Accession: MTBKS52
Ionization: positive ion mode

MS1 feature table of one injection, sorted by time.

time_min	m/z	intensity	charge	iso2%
10.20	100.016	9.1e0	-	-
10.20	159.956	6.1e0	-	-
10.21	360.292	3.9e1	-	-
10.21	346.276	3.8e1	-	-
10.21	111.985	1.4e1	-	-
10.22	111.525	2.0e1	-	-
10.22	154.989	1.6e1	-	-
10.23	115.968	2.2e1	-	-
10.23	135.124	1.5e1	-	-
10.23	191.173	8.1e0	-	-
10.25	186.958	4.3e1	-	-
10.25	184.982	1.6e1	-	-
10.25	112.517	1.1e1	-	-
10.26	390.300	2.3e1	-	-
10.26	366.122	1.7e1	-	-
10.27	354.252	4.3e1	-	-
10.27	515.274	1.5e1	-	-
10.28	731.232	2.9e1	-	-
10.29	110.023	3.0e1	-	-
10.29	145.946	1.0e1	-	-
10.30	117.959	1.0e1	-	-
10.31	338.216	1.7e1	-	-
10.31	153.993	6.1e0	-	-
10.32	360.297	4.1e1	-	-
10.32	143.965	1.8e1	-	-
10.33	102.029	7.1e0	-	-
10.33	404.314	3.7e1	-	-
10.33	390.299	3.2e1	-	-
10.33	145.967	5.1e0	-	-
10.34	701.297	4.6e1	-	-
10.35	366.132	3.8e1	-	-
10.35	677.312	3.8e1	-	-
10.35	705.266	2.3e1	-	-
10.35	673.254	1.3e1	-	-
10.36	678.329	1.3e1	-	-
10.36	285.105	8.0e0	-	-
10.36	377.277	6.1e0	-	-
10.37	261.216	5.2e1	-	-
10.37	615.273	1.3e1	-	-
10.37	101.511	7.1e0	-	-
10.37	772.214	7.1e0	-	-
10.38	101.078	1.3e1	-	-
10.38	186.952	3.2e1	-	-
10.38	102.021	9.1e0	-	-
10.38	142.963	5.1e0	-	-
10.39	130.015	5.1e0	-	-
10.40	242.880	5.1e0	-	-
10.41	130.969	3.1e1	-	-
10.41	391.300	1.0e1	-	-
10.42	128.954	3.8e1	-	-
10.44	157.997	1.3e1	-	-
10.44	115.967	2.8e1	-	-
10.44	100.513	2.6e1	-	-
10.45	154.991	1.6e1	-	-
10.45	111.123	5.1e0	-	-
10.45	102.126	5.1e0	-	-
10.47	130.972	3.4e1	-	-
10.48	113.021	1.3e1	-	-
10.48	126.966	7.1e0	-	-
10.49	186.962	3.5e1	-	-
10.50	143.960	1.8e1	-	-
10.50	102.094	6.3e0	-	-
10.51	452.217	1.9e1	-	-
10.52	102.033	9.4e0	-	-
10.52	100.016	8.1e0	-	-
10.54	412.184	9.1e0	-	-
10.54	573.139	5.1e0	-	-
10.55	694.347	3.3e1	-	-
10.55	139.990	3.1e1	-	-
10.55	115.968	2.5e1	-	-
10.55	101.508	6.1e0	-	-
10.56	141.959	4.3e1	-	-
10.56	236.940	7.1e0	-	-
10.57	140.994	1.6e1	-	-
10.57	112.519	1.2e1	-	-
10.60	367.624	1.4e1	-	-
10.60	100.013	7.7e0	-	-
10.60	112.979	6.0e0	-	-
10.61	261.210	2.5e1	-	-
10.61	101.072	1.4e1	-	-
10.63	732.226	1.3e1	-	-
10.63	309.194	7.1e0	-	-
10.64	497.279	1.7e1	-	-
10.64	117.962	1.1e1	-	-
10.65	113.023	7.5e0	-	-
10.65	111.987	2.0e1	-	-
10.65	477.242	1.6e1	-	-
10.68	169.975	1.4e1	-	-
10.69	184.982	1.5e1	-	-
10.70	113.965	4.4e1	1	-
10.70	141.963	4.4e1	-	-
10.70	112.961	1.3e1	-	-
10.70	391.270	5.1e0	-	-
10.71	304.286	1.3e1	-	-
10.71	112.087	5.1e0	-	-
10.71	110.524	4.7e0	-	-
10.71	112.523	1.7e1	-	-
10.71	158.000	1.2e1	-	-
10.71	130.013	9.1e0	-	-
10.71	617.205	8.1e0	-	-
10.71	102.034	6.1e0	-	-
10.71	471.121	5.1e0	-	-
10.72	478.239	6.1e0	-	-
10.73	115.967	2.9e1	-	-
10.73	111.524	2.7e1	-	-
10.73	303.875	5.1e0	-	-
10.74	100.512	3.5e1	-	-
10.76	140.992	1.5e1	-	-
10.76	111.981	1.3e1	-	-
10.76	112.519	9.1e0	-	-
10.77	125.981	8.1e0	-	-
10.78	139.986	2.6e1	-	-
10.78	143.966	2.4e1	-	-
10.78	169.980	1.2e1	-	-
10.79	113.021	1.4e1	-	-
10.79	159.969	9.1e0	-	-
10.80	130.967	2.7e1	-	-
10.80	154.986	2.2e1	-	-
10.80	145.954	1.2e1	-	-
10.82	113.968	5.0e1	-	-
10.82	113.019	1.9e1	-	-
10.82	100.014	1.3e1	-	-
10.82	141.961	4.4e1	-	-
10.82	287.888	5.1e0	-	-
10.83	143.961	2.1e1	-	-
10.83	137.972	8.1e0	-	-
10.85	158.008	1.1e1	-	-
10.89	241.879	1.8e1	-	-
10.89	100.957	6.1e0	-	-
10.90	112.519	1.5e1	-	-
10.92	101.075	9.1e0	-	-
10.93	140.990	1.7e1	-	-
10.93	159.967	1.0e1	-	-
10.93	165.986	1.4e1	-	-
10.95	184.985	2.6e1	-	-
10.95	112.961	6.7e0	-	-
10.97	117.959	9.1e0	-	-
10.98	143.959	2.5e1	-	-
10.98	101.510	5.1e0	-	-
10.99	156.968	7.1e0	-	-
11.00	110.021	3.4e1	-	-
11.00	158.004	1.0e1	-	-
11.00	171.994	8.1e0	-	-
11.01	102.511	4.7e0	-	-
11.03	115.972	2.1e1	-	-
11.03	163.992	8.1e0	-	-
11.03	111.969	6.5e0	-	-
11.04	130.969	2.5e1	-	-
11.04	102.034	6.1e0	-	-
11.04	184.988	2.3e1	-	-
11.04	130.009	1.0e1	-	-
11.05	245.860	5.1e0	-	-
11.05	256.901	5.1e0	-	-
11.06	114.969	7.1e0	-	-
11.07	141.011	5.7e0	-	-
11.10	111.985	1.2e1	-	-
11.10	732.252	6.1e0	-	-
11.11	696.349	1.0e1	-	-
11.12	130.972	2.6e1	-	-
11.12	111.521	2.5e1	-	-
11.12	661.325	1.1e1	-	-
11.12	149.030	7.1e0	-	-
11.12	171.990	5.1e0	-	-
11.14	260.872	6.1e0	-	-
11.15	159.969	7.1e0	-	-
11.17	143.962	2.5e1	-	-
11.17	114.014	7.7e0	-	-
11.18	505.215	3.2e1	-	-
11.18	241.880	1.5e1	-	-
11.19	140.992	1.6e1	-	-
11.19	113.016	1.3e1	-	-
11.19	559.137	9.9e0	-	-
11.19	469.094	6.1e0	-	-
11.20	527.193	4.8e1	-	-
11.20	113.019	1.2e1	-	-
11.20	487.216	3.0e1	-	-
11.20	561.147	1.0e1	-	-
11.20	101.014	6.1e0	-	-
11.21	335.245	9.1e0	-	-
11.22	101.513	8.1e0	-	-
11.24	471.145	9.1e0	-	-
11.24	114.973	6.1e0	-	-
11.25	337.257	4.4e1	-	-
11.25	500.236	3.0e1	-	-
11.25	101.012	6.1e0	-	-
11.26	141.962	4.2e1	-	-
11.26	111.525	2.7e1	-	-
11.26	130.973	2.1e1	-	-
11.27	128.955	2.7e1	-	-
11.27	288.619	1.0e1	-	-
11.27	117.957	9.1e0	-	-
11.28	412.193	2.1e1	-	-
11.29	453.204	1.0e1	-	-
11.29	581.241	9.1e0	-	-
11.30	287.619	2.1e1	-	-
11.30	159.966	1.5e1	-	-
11.30	546.751	9.1e0	-	-
11.31	288.615	2.3e1	-	-
11.31	619.203	2.1e1	-	-
11.31	115.968	2.3e1	-	-
11.33	602.220	1.5e1	-	-
11.33	158.001	1.2e1	-	-
11.35	141.966	4.1e1	-	-
11.36	633.155	2.9e1	-	-
11.37	635.150	4.6e1	-	-
11.37	601.223	3.2e1	-	-
11.37	110.024	2.1e1	-	-
11.37	637.156	2.3e1	-	-
11.37	596.268	1.5e1	-	-
11.38	261.216	3.7e1	-	-
11.39	261.210	4.1e1	-	-
11.39	532.316	4.1e1	-	-
11.39	523.252	3.1e1	-	-
11.39	571.191	2.2e1	-	-
11.39	539.269	1.2e1	-	-
11.39	142.990	1.1e1	-	-
11.39	573.209	6.1e0	-	-
11.40	112.518	1.6e1	-	-
11.40	279.229	1.2e1	-	-
11.40	543.225	7.9e0	-	-
11.41	130.012	6.1e0	-	-
11.42	130.968	2.8e1	-	-
11.42	100.013	9.1e0	-	-
11.43	117.970	9.1e0	-	-
11.45	115.966	2.5e1	-	-
11.45	184.981	2.0e1	-	-
11.46	112.521	1.8e1	-	-
11.47	507.241	1.9e1	-	-
11.47	165.988	1.1e1	-	-
11.48	111.523	2.6e1	-	-
11.48	527.206	1.0e1	-	-
11.49	143.965	1.8e1	-	-
11.49	117.964	1.1e1	-	-
11.50	102.131	1.0e1	-	-
11.51	141.963	3.9e1	-	-
11.51	113.018	1.7e1	-	-
11.52	113.966	3.6e1	-	-
11.52	471.102	9.1e0	-	-
11.53	130.004	5.1e0	-	-
11.54	487.211	3.8e1	1	-
11.54	128.952	2.6e1	-	-
11.54	223.985	1.4e1	-	-
11.55	542.282	4.7e1	-	-
11.55	489.227	1.8e1	-	-
11.55	101.512	5.1e0	-	-
11.56	507.241	3.3e1	-	-
11.56	104.109	6.1e0	-	-
11.56	139.019	6.1e0	-	-
11.57	336.252	4.3e1	-	-
11.58	169.974	1.2e1	-	-
11.58	623.236	5.1e0	-	-
11.59	111.984	1.2e1	-	-
11.59	184.981	2.9e1	-	-
11.59	128.955	2.3e1	-	-
11.59	112.520	1.8e1	-	-
11.59	158.003	1.0e1	-	-
11.62	101.073	1.2e1	-	-
11.62	117.959	1.1e1	-	-
11.63	568.185	2.5e1	-	-
11.63	571.212	1.6e1	-	-
11.63	100.017	8.1e0	-	-
11.64	139.989	3.3e1	-	-
11.64	111.988	1.4e1	-	-
11.64	635.138	8.1e0	-	-
11.64	115.969	2.4e1	-	-
11.64	243.198	1.1e1	-	-
11.65	113.017	1.5e1	-	-
11.65	204.137	1.3e1	-	-
11.66	101.079	9.1e0	-	-
11.69	100.021	9.1e0	-	-
11.70	139.990	4.1e1	-	-
11.71	115.966	2.9e1	-	-
11.71	650.165	7.1e0	-	-
11.72	184.985	3.3e1	-	-
11.72	143.960	2.8e1	-	-
11.72	112.959	1.0e1	-	-
11.72	100.015	9.7e0	-	-
11.72	114.974	8.1e0	-	-
11.72	101.510	7.1e0	-	-
11.73	145.954	9.5e0	-	-
11.73	101.010	5.1e0	-	-
11.74	619.243	2.1e1	-	-
11.74	653.140	6.1e0	-	-
11.75	337.256	4.9e1	-	-
11.75	182.961	1.4e1	-	-
11.75	110.521	5.5e0	-	-
11.75	186.957	2.6e1	-	-
11.75	113.016	1.9e1	-	-
11.75	154.960	8.9e0	-	-
11.75	158.001	8.1e0	-	-
11.75	100.970	4.5e0	-	-
11.76	115.970	2.8e1	-	-
11.76	128.957	2.2e1	-	-
11.78	128.952	2.2e1	-	-
11.79	199.980	6.1e0	-	-
11.80	139.989	4.8e1	-	-
11.80	130.973	1.6e1	-	-
11.80	109.524	5.3e0	-	-
11.81	243.876	1.2e1	-	-
11.81	101.512	5.1e0	-	-
11.82	279.217	2.9e1	-	-
11.82	156.994	1.1e1	-	-
11.82	138.978	8.1e0	-	-
11.83	143.964	2.7e1	-	-
11.83	124.963	8.1e0	-	-
11.83	101.512	5.1e0	-	-
11.86	178.989	7.1e0	-	-
11.86	223.992	6.7e0	-	-
11.87	158.961	5.1e1	-	-
11.87	184.983	2.8e1	-	-
11.88	140.994	2.0e1	-	-
11.88	101.074	1.7e1	-	-
11.89	110.022	3.6e1	-	-
11.89	101.016	6.1e0	-	-
11.91	141.962	4.6e1	-	-
11.91	113.019	1.9e1	-	-
11.91	158.001	1.4e1	-	-
11.91	471.222	7.1e0	-	-
11.93	100.015	1.1e1	-	-
11.95	117.965	9.1e0	-	-
11.95	124.963	5.1e0	-	-
11.97	335.245	3.8e1	-	-
11.97	112.522	1.9e1	-	-
11.97	145.955	1.5e1	-	-
11.97	186.950	2.8e1	-	-
11.97	144.984	1.1e1	-	-
11.98	140.959	8.2e0	-	-
11.98	110.522	5.1e0	-	-
12.00	141.964	4.6e1	-	-
12.00	241.878	1.6e1	-	-
12.00	260.886	5.1e0	-	-
12.01	101.010	5.1e0	-	-
12.02	102.037	5.1e0	-	-
12.03	128.955	2.3e1	-	-
12.05	138.970	1.0e1	-	-
12.06	176.971	7.1e0	-	-
12.07	380.315	2.3e1	-	-
12.07	130.971	1.4e1	-	-
12.08	158.964	4.5e1	-	-
12.08	401.268	3.2e1	-	-
12.08	115.966	2.7e1	-	-
12.08	445.274	1.9e1	-	-
12.08	396.308	1.0e1	-	-
12.08	124.953	7.1e0	-	-
12.10	357.242	4.2e1	-	-
12.10	140.999	2.2e1	-	-
12.10	101.017	8.1e0	-	-
12.10	102.513	6.1e0	-	-
12.10	112.088	6.1e0	-	-
12.11	402.264	1.2e1	-	-
12.11	158.004	1.2e1	-	-
12.11	114.016	6.6e0	-	-
12.11	456.297	6.1e0	-	-
12.11	459.317	5.1e0	-	-
12.12	165.983	1.3e1	-	-
12.12	142.981	9.8e0	-	-
12.13	130.973	1.3e1	-	-
12.13	144.988	1.3e1	-	-
12.13	415.290	7.9e0	-	-
12.13	127.968	5.1e0	-	-
12.13	154.981	1.4e1	-	-
12.13	117.962	1.0e1	-	-
12.14	455.257	3.8e1	-	-
12.14	143.961	2.9e1	-	-
12.17	111.523	3.4e1	-	-
12.17	297.123	7.1e0	-	-
12.18	365.114	5.1e0	-	-
12.19	139.990	4.9e1	-	-
12.19	277.169	4.5e1	-	-
12.19	182.968	2.2e1	-	-
12.20	113.021	2.7e1	-	-
12.20	518.288	2.4e1	-	-
12.20	100.961	5.9e0	-	-
12.20	171.989	5.2e0	-	-
12.21	480.268	1.8e1	-	-
12.21	161.099	1.2e1	-	-
12.22	518.279	2.6e1	-	-
12.22	241.877	1.4e1	-	-
12.22	142.986	1.2e1	-	-
12.23	579.233	8.6e0	-	-
12.24	141.960	3.7e1	-	-
12.24	101.511	7.9e0	-	-
12.24	110.520	6.1e0	-	-
12.24	101.078	1.7e1	-	-
12.25	140.998	2.5e1	-	-
12.25	117.963	1.0e1	-	-
12.26	158.961	4.5e1	-	-
12.26	335.240	1.1e1	-	-
12.27	384.298	9.1e0	-	-
12.28	145.954	1.9e1	-	-
12.30	159.967	1.3e1	-	-
12.30	142.989	1.1e1	-	-
12.30	111.982	1.0e1	-	-
12.30	178.988	8.8e0	-	-
12.30	245.882	5.1e0	-	-
12.33	141.970	4.7e1	-	-
12.34	101.074	1.9e1	-	-
12.34	100.016	1.8e1	-	-
12.34	130.009	6.1e0	-	-
12.35	165.985	2.1e1	-	-
